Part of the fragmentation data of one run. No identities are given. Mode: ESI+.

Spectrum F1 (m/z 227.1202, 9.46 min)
High (over 50%): 103.1003 / 106.9230 / 111.0769 / 128.8521 / 158.9644 / 159.9679 / 184.9845 / 197.1126 / 207.1102 / 213.1431 | Mid (15 to 50%): 167.8144 | Low (up to 15%): 178.9756

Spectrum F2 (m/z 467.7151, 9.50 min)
High (over 50%): 105.0571 / 265.9573 / 266.9710 / 278.1372 / 330.3140 / 333.9433 / 336.0116 / 341.4196 / 345.2608 / 355.2841 / 360.1192 / 362.7699 / 399.1015 / 400.2669 / 401.4340 / 405.9389 / 420.0733 / 444.4170 / 457.3989 / 465.1585 / 465.2186 / 465.3645

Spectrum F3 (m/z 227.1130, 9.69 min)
High (over 50%): 158.9624 | Mid (15 to 50%): 93.0717 / 143.9585 / 145.9501 / 158.9836 / 160.9670 / 183.0911 / 197.1084

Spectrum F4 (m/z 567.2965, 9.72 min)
High (over 50%): 226.9499 / 430.9151 | Mid (15 to 50%): 158.9653 / 362.9262 / 498.9002 / 530.8742 / 565.2931 | Low (up to 15%): 90.9821 / 199.1925 / 227.9544 / 252.8773 / 265.9695 / 365.2565 / 429.2402 / 432.9116 / 450.4432 / 495.9410 / 499.9010 / 526.9284 / 531.3859 / 564.5317 / 565.6479

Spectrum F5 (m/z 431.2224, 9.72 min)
High (over 50%): 226.9495 | Mid (15 to 50%): 362.9187 | Low (up to 15%): 115.8458 / 158.9569 / 184.8943 / 201.0359 / 220.2558 / 231.0830 / 252.8773 / 293.9803 / 294.9429 / 295.0832 / 340.3171 / 375.1939 / 393.3314 / 425.1159 / 428.2310 / 428.2927 / 429.1702 / 429.2515 / 429.3136 / 431.2169

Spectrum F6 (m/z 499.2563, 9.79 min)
High (over 50%): 226.9516 | Low (up to 15%): 90.9775 / 153.0508 / 158.9628 / 188.8324 / 205.1101 / 227.9522 / 228.9590 / 229.7334 / 239.2318 / 294.9356 / 318.8729 / 361.9866 / 362.9251 / 386.8639 / 386.9265 / 430.9082 / 461.2967 / 496.3448 / 497.3279 / 497.5733 / 499.2497

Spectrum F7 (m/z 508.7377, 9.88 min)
High (over 50%): 136.0044 / 226.9485 / 230.9370 / 255.2135 / 287.1493 / 304.9651 / 356.2468 / 371.7937 / 373.1568 / 373.2452 / 409.2751 / 431.3641 / 443.9290 / 455.8456 / 463.2537 / 463.8834 / 468.1439 / 488.5854 / 499.3433 / 506.3252 / 507.2030 | Mid (15 to 50%): 447.2762

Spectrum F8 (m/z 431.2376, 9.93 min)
High (over 50%): 226.9512 | Mid (15 to 50%): 158.9624 | Low (up to 15%): 82.9699 / 90.9754 / 99.0999 / 183.9708 / 202.1324 / 226.7699 / 226.9107 / 227.9541 / 228.9562 / 294.9450 / 341.9852 / 355.8911 / 361.1385 / 362.9151 / 427.0699 / 428.3290 / 428.7326 / 429.1693 / 429.2188 / 429.3229

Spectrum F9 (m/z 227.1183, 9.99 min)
High (over 50%): 158.9638 | Mid (15 to 50%): 90.9779 / 116.9527 / 140.1065 / 143.9592 / 154.9607 / 159.0640 / 173.1296 / 183.0863 / 209.1891 / 210.1311 / 212.1403 | Low (up to 15%): 90.9513 / 135.8279 / 154.0482 / 154.8963 / 180.8631 / 197.0995 / 220.9313

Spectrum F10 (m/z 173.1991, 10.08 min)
High (over 50%): 103.0591 / 126.9677 | Mid (15 to 50%): 138.2132

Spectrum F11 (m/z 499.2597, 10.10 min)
High (over 50%): 226.9509 | Low (up to 15%): 120.9871 / 158.9645 / 198.1239 / 227.9579 / 271.8645 / 294.9351 / 362.9262 / 388.8492 / 401.1025 / 430.9054 / 430.9644 / 435.1917 / 458.9358 / 458.9699 / 463.2634 / 472.8964 / 496.3792 / 497.2856 / 497.3681

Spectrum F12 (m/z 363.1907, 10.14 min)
High (over 50%): 158.9665 / 226.9499 | Mid (15 to 50%): 129.9844 / 227.9625 / 228.9578 / 294.9281 / 295.1469 / 361.1109 / 361.1563 | Low (up to 15%): 160.8481 / 309.9323

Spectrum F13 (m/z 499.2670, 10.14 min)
High (over 50%): 227.0349 | Low (up to 15%): 162.1134 / 214.9870 / 217.1162 / 228.0330 / 229.0479 / 259.0277 / 271.2289 / 284.9188 / 295.0457 / 331.1825 / 338.3328 / 362.1441 / 363.0602 / 364.0549 / 375.3378 / 431.0700 / 459.1059 / 463.4492 / 464.5036 / 496.5687 / 497.3849

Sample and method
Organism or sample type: Homo sapiens
Mass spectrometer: maXis
Sample: material: skin swab; extract: ethanol-water (1:1); clinical group: healthy; method: electrospray ionization (positive), C18 reverse phase, maXis Impact
Title: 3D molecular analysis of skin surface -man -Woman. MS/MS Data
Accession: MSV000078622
